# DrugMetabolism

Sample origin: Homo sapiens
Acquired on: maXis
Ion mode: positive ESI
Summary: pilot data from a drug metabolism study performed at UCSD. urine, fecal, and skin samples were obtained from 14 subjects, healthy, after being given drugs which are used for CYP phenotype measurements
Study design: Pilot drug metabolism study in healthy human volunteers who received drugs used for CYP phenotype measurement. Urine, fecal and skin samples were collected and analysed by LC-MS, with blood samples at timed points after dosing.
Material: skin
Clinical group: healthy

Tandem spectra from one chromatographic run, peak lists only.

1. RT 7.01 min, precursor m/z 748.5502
[99.0771, 31]
[101.0931, 33]
[108.0828, 48]
[117.0876, 100]
[137.1046, 57]
[166.1265, 80]
[175.1316, 96]
[215.1497, 41]
[233.1744, 57]
[273.1916, 39]

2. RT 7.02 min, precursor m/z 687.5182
[108.0820, 11]
[137.1048, 12]
[166.1300, 10]
[175.1300, 17]
[176.1377, 8]
[233.1759, 9]
[513.2504, 11]
[625.3789, 12]
[685.4523, 9]
[687.5187, 100]

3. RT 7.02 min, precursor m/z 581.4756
[281.2519, 5]
[297.2704, 5]
[308.2996, 5]
[337.1120, 8]
[380.7496, 7]
[411.3610, 12]
[558.0139, 6]
[579.3052, 7]
[579.4990, 5]
[581.4733, 100]

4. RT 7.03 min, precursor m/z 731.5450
[117.0914, 12]
[204.1555, 8]
[309.2791, 7]
[310.2838, 12]
[311.2905, 15]
[367.2862, 8]
[369.1674, 7]
[728.0026, 8]
[729.3922, 9]
[731.5404, 100]

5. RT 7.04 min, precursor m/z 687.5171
[79.0623, 8]
[87.0404, 8]
[99.0754, 11]
[108.0839, 11]
[117.0874, 18]
[137.1061, 12]
[175.1305, 18]
[233.1724, 9]
[309.2794, 13]
[687.5161, 100]

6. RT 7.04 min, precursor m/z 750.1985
[99.0767, 32]
[108.0816, 52]
[117.0884, 100]
[137.1043, 51]
[166.1278, 38]
[175.1321, 69]
[186.1235, 30]
[215.1497, 38]
[233.1742, 63]
[447.2946, 29]

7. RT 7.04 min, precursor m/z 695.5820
[99.0778, 7]
[157.1206, 8]
[166.1242, 7]
[175.1293, 15]
[178.1315, 7]
[233.1769, 12]
[265.8485, 6]
[692.4539, 7]
[693.6212, 8]
[695.5780, 100]

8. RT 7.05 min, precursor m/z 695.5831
[108.0837, 9]
[118.0921, 12]
[157.1230, 6]
[198.2354, 6]
[291.2168, 7]
[439.3548, 6]
[493.2662, 6]
[545.3895, 6]
[666.0630, 6]
[695.5774, 100]

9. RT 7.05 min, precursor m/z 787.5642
[117.0886, 31]
[137.1044, 11]
[166.1247, 13]
[175.1313, 17]
[195.1475, 12]
[233.1755, 19]
[737.4983, 8]
[783.5450, 10]
[784.5439, 9]
[787.5720, 100]

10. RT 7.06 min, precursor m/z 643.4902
[109.0986, 3]
[220.1534, 3]
[283.2614, 3]
[318.2976, 3]
[338.1019, 5]
[622.6050, 4]
[623.6217, 6]
[640.6236, 8]
[641.3430, 5]
[643.4929, 100]

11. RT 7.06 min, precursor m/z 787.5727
[81.0259, 7]
[115.0718, 8]
[117.0891, 24]
[175.1318, 27]
[233.1765, 19]
[273.1958, 8]
[514.3665, 8]
[783.8697, 8]
[784.6163, 9]
[787.5695, 100]

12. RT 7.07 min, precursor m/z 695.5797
[115.0758, 8]
[117.0888, 23]
[175.1348, 12]
[233.1767, 7]
[284.2708, 9]
[389.2480, 7]
[409.2666, 9]
[641.2290, 8]
[693.5379, 8]
[695.5806, 100]

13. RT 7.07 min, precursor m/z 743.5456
[99.0760, 23]
[108.0828, 44]
[115.0716, 39]
[117.0883, 100]
[137.1054, 21]
[157.1206, 21]
[166.1259, 24]
[175.1309, 79]
[233.1755, 77]
[743.5442, 38]

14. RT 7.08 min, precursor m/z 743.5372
[108.0813, 35]
[115.0726, 31]
[117.0880, 100]
[137.1054, 25]
[157.1207, 20]
[166.1255, 23]
[175.1320, 81]
[233.1742, 52]
[291.2162, 29]
[743.5452, 30]

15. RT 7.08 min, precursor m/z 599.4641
[194.9948, 8]
[309.2791, 13]
[312.3197, 7]
[578.5864, 23]
[579.5793, 11]
[596.5996, 10]
[597.3076, 16]
[597.4503, 8]
[597.5898, 13]
[599.4661, 100]

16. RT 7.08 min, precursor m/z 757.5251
[99.0782, 45]
[117.0867, 48]
[175.1302, 56]
[186.1257, 37]
[244.1654, 49]
[389.2501, 47]
[438.2918, 68]
[467.3074, 63]
[496.3276, 100]
[554.3763, 38]

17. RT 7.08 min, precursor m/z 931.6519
[157.1255, 86]
[185.1154, 92]
[244.1590, 100]
[410.3690, 78]
[737.4942, 78]
[739.5494, 72]
[879.5432, 68]
[920.6508, 72]
[928.6528, 90]
[929.1638, 68]

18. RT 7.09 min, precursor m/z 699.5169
[101.0963, 5]
[108.0814, 5]
[117.0841, 18]
[175.1336, 7]
[409.2634, 5]
[618.4647, 7]
[695.5784, 6]
[696.5789, 36]
[697.5794, 12]
[699.5155, 100]

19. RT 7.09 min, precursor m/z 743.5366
[99.0772, 24]
[108.0827, 37]
[115.0728, 46]
[117.0883, 100]
[137.1043, 44]
[166.1277, 35]
[175.1311, 96]
[195.1467, 19]
[233.1760, 52]
[743.5464, 37]

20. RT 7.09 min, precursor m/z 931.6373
[101.0908, 8]
[302.2080, 8]
[372.7046, 7]
[793.5301, 7]
[853.5880, 6]
[928.6941, 6]
[929.1591, 17]
[929.6596, 19]
[929.7283, 9]
[931.6437, 100]

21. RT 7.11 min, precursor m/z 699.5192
[117.0894, 10]
[175.1338, 6]
[186.1226, 8]
[233.1772, 7]
[617.4660, 12]
[618.4589, 6]
[695.5781, 21]
[696.5806, 26]
[697.5607, 6]
[699.5155, 100]

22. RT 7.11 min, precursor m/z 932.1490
[157.1218, 7]
[316.2030, 4]
[419.2977, 7]
[505.3598, 4]
[929.1661, 8]
[929.6651, 7]
[929.7058, 8]
[930.1688, 7]
[930.6339, 25]
[932.1432, 100]

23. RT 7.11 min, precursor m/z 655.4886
[143.0353, 6]
[308.2964, 6]
[337.1062, 45]
[338.1090, 32]
[339.1135, 7]
[573.4409, 14]
[652.5242, 10]
[652.5638, 20]
[653.5268, 6]
[655.4891, 100]

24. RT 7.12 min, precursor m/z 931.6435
[242.1816, 4]
[563.3925, 4]
[603.4254, 3]
[621.3915, 4]
[680.4559, 4]
[737.5186, 4]
[738.5038, 4]
[929.1625, 10]
[929.6837, 6]
[931.6447, 100]

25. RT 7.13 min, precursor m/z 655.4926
[337.1075, 30]
[338.1092, 35]
[339.1003, 11]
[463.3458, 6]
[573.4142, 6]
[574.4425, 8]
[652.5562, 14]
[653.4589, 7]
[653.5209, 7]
[655.4924, 100]

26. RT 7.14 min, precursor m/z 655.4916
[117.0890, 11]
[133.0862, 11]
[317.2112, 10]
[328.0684, 10]
[337.1033, 49]
[338.1092, 49]
[573.4326, 16]
[652.5494, 16]
[653.9667, 15]
[655.4905, 100]

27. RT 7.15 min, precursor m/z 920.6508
[117.0879, 89]
[175.1315, 96]
[186.1222, 65]
[215.1437, 55]
[244.1648, 56]
[273.1888, 100]
[563.3763, 74]
[679.4521, 63]
[795.5392, 72]
[917.1221, 57]

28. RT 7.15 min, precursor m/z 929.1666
[99.0768, 47]
[117.0886, 64]
[215.1539, 37]
[261.1355, 38]
[447.2981, 72]
[563.3726, 43]
[679.4616, 73]
[795.5468, 51]
[796.5640, 40]
[929.1694, 100]

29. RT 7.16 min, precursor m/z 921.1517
[101.0922, 54]
[115.0711, 47]
[117.0887, 66]
[175.1309, 60]
[186.1238, 59]
[215.1434, 42]
[233.1733, 44]
[244.1664, 100]
[273.1891, 57]
[679.4629, 44]

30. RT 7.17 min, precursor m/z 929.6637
[177.1222, 29]
[302.7238, 24]
[505.3356, 61]
[679.4672, 49]
[737.4975, 53]
[795.5775, 32]
[853.6044, 39]
[927.6087, 32]
[927.6928, 34]
[929.6693, 100]

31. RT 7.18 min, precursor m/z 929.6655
[175.1266, 32]
[273.1877, 38]
[291.2079, 23]
[505.3377, 23]
[679.4630, 28]
[737.5076, 31]
[795.5443, 22]
[926.6800, 46]
[927.2008, 32]
[929.6601, 100]

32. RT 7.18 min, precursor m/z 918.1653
[99.0763, 34]
[101.0918, 48]
[117.0891, 46]
[175.1314, 46]
[186.1231, 67]
[215.1449, 58]
[244.1676, 72]
[273.1851, 100]
[563.3857, 38]
[621.4136, 46]

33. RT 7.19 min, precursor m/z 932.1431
[233.1770, 3]
[244.1709, 2]
[331.2342, 3]
[563.3740, 3]
[679.4614, 3]
[795.5450, 2]
[929.1641, 21]
[929.6672, 18]
[930.1714, 9]
[932.1450, 100]

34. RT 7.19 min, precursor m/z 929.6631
[175.1277, 26]
[215.1459, 33]
[313.1994, 29]
[389.2516, 60]
[621.4098, 34]
[679.4540, 28]
[737.5029, 55]
[738.5035, 27]
[795.5465, 53]
[929.6624, 100]

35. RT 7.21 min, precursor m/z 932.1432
[186.1208, 3]
[233.1717, 2]
[505.3331, 4]
[621.4171, 4]
[679.4636, 3]
[795.5633, 3]
[929.1627, 9]
[929.6661, 10]
[930.1635, 8]
[932.1455, 100]

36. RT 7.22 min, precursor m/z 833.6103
[216.1791, 6]
[406.7866, 7]
[453.7786, 5]
[525.1898, 5]
[590.3972, 5]
[829.6523, 19]
[830.6516, 18]
[831.5097, 5]
[831.6381, 5]
[833.6110, 100]

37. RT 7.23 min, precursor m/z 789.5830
[101.0942, 14]
[117.0858, 9]
[124.0833, 9]
[175.1296, 9]
[186.1218, 12]
[233.1741, 9]
[563.3820, 9]
[785.6200, 9]
[786.6219, 9]
[789.5825, 100]

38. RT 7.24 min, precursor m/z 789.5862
[115.0728, 7]
[117.0882, 10]
[137.1076, 7]
[157.1208, 7]
[166.1238, 6]
[233.1783, 12]
[785.6085, 12]
[786.6066, 17]
[787.6121, 5]
[789.5834, 100]

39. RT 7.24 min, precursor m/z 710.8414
[137.1042, 21]
[175.1313, 21]
[195.1507, 29]
[215.1427, 23]
[365.1388, 100]
[366.1406, 46]
[427.2857, 16]
[447.2957, 25]
[707.5753, 29]
[708.5894, 23]

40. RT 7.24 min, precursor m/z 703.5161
[108.0830, 24]
[117.0897, 50]
[166.1211, 20]
[175.1322, 24]
[204.1530, 17]
[207.1387, 18]
[233.1748, 27]
[365.1384, 100]
[366.1400, 16]
[701.5414, 21]

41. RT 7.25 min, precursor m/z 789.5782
[117.0877, 12]
[175.1335, 15]
[196.1347, 7]
[291.2164, 7]
[484.3336, 5]
[785.6042, 14]
[786.6101, 19]
[787.5128, 7]
[787.6050, 15]
[789.5804, 100]

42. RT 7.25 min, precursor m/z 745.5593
[101.0922, 22]
[108.0826, 26]
[115.0732, 24]
[117.0878, 58]
[137.1048, 28]
[166.1256, 23]
[175.1314, 55]
[233.1756, 47]
[291.2169, 22]
[745.5575, 100]

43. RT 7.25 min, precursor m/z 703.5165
[99.0768, 21]
[115.0742, 14]
[117.0881, 59]
[159.1390, 12]
[175.1301, 46]
[176.1328, 18]
[233.1750, 29]
[291.2198, 15]
[365.1337, 61]
[701.5393, 100]

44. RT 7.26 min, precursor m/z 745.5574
[99.0781, 12]
[108.0829, 32]
[115.0715, 17]
[117.0873, 66]
[137.1047, 29]
[166.1259, 15]
[175.1317, 58]
[195.1480, 17]
[233.1758, 41]
[745.5585, 100]

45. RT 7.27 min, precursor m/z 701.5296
[115.0725, 19]
[117.0881, 40]
[166.1250, 8]
[175.1288, 21]
[179.1776, 8]
[233.1728, 13]
[291.2176, 14]
[309.2794, 9]
[311.2959, 7]
[701.5331, 100]

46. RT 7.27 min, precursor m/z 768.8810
[99.0763, 29]
[117.0914, 63]
[175.1306, 42]
[186.1246, 38]
[195.1488, 43]
[764.5148, 26]
[764.8550, 48]
[765.1948, 100]
[765.5259, 46]
[765.8576, 32]

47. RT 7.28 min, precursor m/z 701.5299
[117.0877, 20]
[137.1053, 11]
[157.1199, 7]
[175.1341, 17]
[233.1773, 9]
[309.2810, 7]
[425.3203, 4]
[523.3937, 5]
[699.5895, 4]
[701.5289, 100]

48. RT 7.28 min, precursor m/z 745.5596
[99.0775, 24]
[108.0828, 45]
[115.0728, 23]
[117.0883, 94]
[137.1039, 29]
[166.1266, 23]
[175.1316, 54]
[233.1760, 51]
[291.2094, 23]
[745.5607, 100]

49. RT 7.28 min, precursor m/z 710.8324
[87.0408, 28]
[108.0824, 31]
[117.0894, 22]
[137.1040, 21]
[166.1266, 68]
[175.1331, 48]
[215.1524, 25]
[365.1330, 100]
[366.1394, 45]
[708.5869, 21]

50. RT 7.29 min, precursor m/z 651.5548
[311.1502, 3]
[320.1776, 4]
[337.1045, 100]
[338.1072, 28]
[339.1063, 6]
[355.1894, 3]
[648.4335, 3]
[648.7709, 3]
[649.5372, 8]
[651.5544, 45]

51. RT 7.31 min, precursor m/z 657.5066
[117.0872, 5]
[173.0765, 3]
[310.2804, 4]
[312.3510, 3]
[350.7687, 4]
[371.7696, 3]
[654.5327, 3]
[655.4836, 4]
[655.5370, 6]
[657.5070, 100]

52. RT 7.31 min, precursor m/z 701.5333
[99.0759, 11]
[115.0730, 19]
[117.0881, 29]
[137.1017, 11]
[175.1300, 18]
[178.9995, 10]
[233.1748, 12]
[349.2613, 9]
[587.2919, 9]
[701.5302, 100]

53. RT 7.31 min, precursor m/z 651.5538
[108.0811, 4]
[337.0749, 9]
[337.1045, 100]
[338.1093, 23]
[397.3839, 12]
[634.6578, 4]
[648.1093, 9]
[648.4437, 9]
[649.1044, 5]
[651.5511, 39]

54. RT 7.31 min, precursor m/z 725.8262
[117.0872, 13]
[166.1301, 14]
[175.1332, 13]
[439.2122, 13]
[608.3945, 18]
[663.4573, 68]
[664.4516, 30]
[685.4367, 25]
[723.5767, 14]
[725.8253, 100]

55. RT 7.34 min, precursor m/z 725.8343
[137.1055, 26]
[175.1308, 17]
[233.1810, 14]
[383.1387, 26]
[438.2892, 20]
[551.3321, 17]
[663.4521, 35]
[664.4665, 25]
[723.4995, 17]
[725.8284, 100]

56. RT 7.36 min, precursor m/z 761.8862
[87.0395, 53]
[99.0746, 65]
[101.0940, 35]
[108.0830, 34]
[117.0874, 89]
[157.1235, 52]
[166.1258, 36]
[175.1332, 100]
[233.1750, 91]
[291.2149, 38]

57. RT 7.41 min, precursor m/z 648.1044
[175.1331, 6]
[193.7704, 8]
[273.1864, 4]
[281.0446, 4]
[302.1943, 3]
[337.1043, 100]
[337.2752, 4]
[338.1069, 13]
[606.2319, 4]
[648.1055, 35]

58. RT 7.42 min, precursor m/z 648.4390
[117.0815, 5]
[126.0329, 4]
[137.1067, 5]
[213.1219, 6]
[337.0638, 5]
[337.1063, 100]
[338.1057, 8]
[365.1407, 4]
[645.4612, 5]
[648.4406, 70]

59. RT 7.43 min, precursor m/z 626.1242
[108.0823, 4]
[117.0874, 5]
[175.1328, 4]
[245.9350, 5]
[540.0117, 4]
[541.0108, 5]
[559.0201, 5]
[622.0291, 16]
[623.0316, 100]
[624.0353, 17]

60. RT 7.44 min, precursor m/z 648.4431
[108.0828, 3]
[115.0717, 3]
[117.0879, 4]
[175.1007, 3]
[337.1041, 100]
[338.1099, 15]
[409.2689, 3]
[438.7972, 3]
[587.5511, 3]
[648.4418, 60]
